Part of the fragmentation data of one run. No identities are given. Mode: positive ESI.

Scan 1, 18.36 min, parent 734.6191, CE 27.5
86.0963(4)
104.1067(1)
124.9996(1)
184.0730(100)
185.0766(2)

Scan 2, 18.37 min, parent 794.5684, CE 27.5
60.0810(1)
86.0963(4)
104.1068(1)
124.9995(1)
184.0730(100)
653.5434(2)

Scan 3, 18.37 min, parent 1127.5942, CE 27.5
54.6181(39)
60.4726(38)
60.4756(41)
72.1418(49)
91.8082(100)
91.8130(67)
137.4205(49)
669.9141(59)
870.0888(60)

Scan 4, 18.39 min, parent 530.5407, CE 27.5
60.0446(1)
105.0000(2)
121.1009(1)
242.2455(2)
258.3054(11)
259.3116(5)
270.3055(100)
271.3118(41)
288.3159(13)
289.3219(6)

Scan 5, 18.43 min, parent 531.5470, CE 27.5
60.0446(1)
105.0001(1)
242.2472(2)
259.3119(11)
270.3056(1)
271.3118(100)
289.3224(14)
513.5356(1)

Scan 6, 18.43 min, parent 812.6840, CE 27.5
60.0810(1)
86.0963(4)
124.9996(2)
184.0731(100)
185.0766(23)
186.0774(9)

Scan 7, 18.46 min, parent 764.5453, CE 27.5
57.0702(4)
71.0855(5)
86.0963(5)
95.0853(4)
184.0730(100)
185.0766(41)
186.0774(37)
187.0808(8)
386.2757(4)
579.5342(7)

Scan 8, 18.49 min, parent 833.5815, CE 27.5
86.0963(8)
124.9995(1)
146.9815(8)
184.0730(100)
649.5155(1)
650.5190(7)

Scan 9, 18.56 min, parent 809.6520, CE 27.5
60.0809(1)
86.0961(5)
124.9994(2)
184.0726(100)

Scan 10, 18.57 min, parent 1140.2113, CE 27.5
72.9066(85)
88.9878(100)
117.9358(95)
136.8891(95)

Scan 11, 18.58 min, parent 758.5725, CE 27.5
86.0963(3)
104.1068(1)
124.9996(1)
184.0730(100)
185.0765(9)

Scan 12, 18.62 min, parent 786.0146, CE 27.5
86.0963(4)
124.9997(1)
184.0730(100)

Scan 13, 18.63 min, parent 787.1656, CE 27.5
86.0963(4)
124.9996(1)
184.0730(100)
185.0767(3)

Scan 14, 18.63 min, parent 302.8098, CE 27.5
79.1082(69)
119.0855(72)
129.0542(100)
152.0170(73)
172.1414(69)

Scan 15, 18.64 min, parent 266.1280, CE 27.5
51.5642(78)
51.7880(75)
56.2906(87)
67.4063(74)
95.0539(85)
103.6882(97)
113.6506(94)
137.4439(86)
180.5962(100)

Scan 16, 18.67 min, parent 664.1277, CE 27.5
95.0857(50)
241.0769(42)
341.3055(100)
342.3083(62)
462.3075(49)
526.9354(53)
584.1222(52)

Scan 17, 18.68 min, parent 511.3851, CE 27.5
50.8069(43)
52.8519(48)
58.6941(46)
69.8916(50)
91.8089(100)
102.6151(48)
113.6536(57)
139.0236(55)
144.5888(51)

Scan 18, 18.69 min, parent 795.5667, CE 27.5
57.0702(3)
71.0855(3)
81.0698(3)
86.0963(4)
95.0853(4)
184.0731(100)
185.0766(11)
606.5527(5)
653.5414(3)
654.5460(10)

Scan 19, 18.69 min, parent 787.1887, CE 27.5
60.0810(1)
86.0963(4)
124.9997(2)
184.0731(100)
185.0767(2)

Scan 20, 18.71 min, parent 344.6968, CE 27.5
89.0602(85)
133.0859(88)
149.0824(72)
206.8503(73)
213.9928(61)
287.0001(100)

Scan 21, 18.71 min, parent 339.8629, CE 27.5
69.0703(75)
81.0700(87)
83.0853(100)
135.1163(90)

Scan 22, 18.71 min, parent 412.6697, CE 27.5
86.0964(36)
124.9997(5)
152.9827(3)
163.0151(7)
273.0786(3)
319.1945(29)
337.2040(100)
338.2087(16)
341.2325(3)
360.2234(5)

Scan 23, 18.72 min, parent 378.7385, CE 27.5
87.0439(66)
97.1014(85)
98.0081(70)
295.2217(90)
312.3143(87)
337.7662(100)

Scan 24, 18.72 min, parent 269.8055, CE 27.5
135.1179(99)
149.1333(84)
235.1334(100)
239.0384(93)

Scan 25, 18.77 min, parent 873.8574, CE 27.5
86.0963(2)
124.9988(1)
184.0731(100)
482.0974(1)
678.5336(1)

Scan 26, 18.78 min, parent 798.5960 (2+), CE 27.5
86.0963(4)
146.9815(5)
170.0570(1)
184.0730(100)
185.0765(8)
186.0771(2)
502.3270(1)
625.5142(2)
626.5206(2)
629.5397(1)

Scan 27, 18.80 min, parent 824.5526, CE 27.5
86.0963(8)
124.9997(1)
162.9554(9)
184.0730(100)
185.0763(1)

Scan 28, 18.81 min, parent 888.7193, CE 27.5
86.0963(5)
184.0730(100)
185.0766(7)
502.3283(2)
506.3639(2)

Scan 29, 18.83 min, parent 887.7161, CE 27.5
86.0963(3)
184.0730(100)
341.3050(1)

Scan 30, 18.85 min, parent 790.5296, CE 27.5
86.0963(5)
95.0854(5)
120.9659(6)
164.0080(9)
184.0731(100)
185.0766(39)
186.0774(32)
187.0807(6)
605.5489(20)
649.5152(10)

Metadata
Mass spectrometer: Thermo Q Exactive Orbitrap
Sample: method: positive mode; run type: pooled QC; sample source: Heart; material: Heart; treatment: High Fat Diet
Study: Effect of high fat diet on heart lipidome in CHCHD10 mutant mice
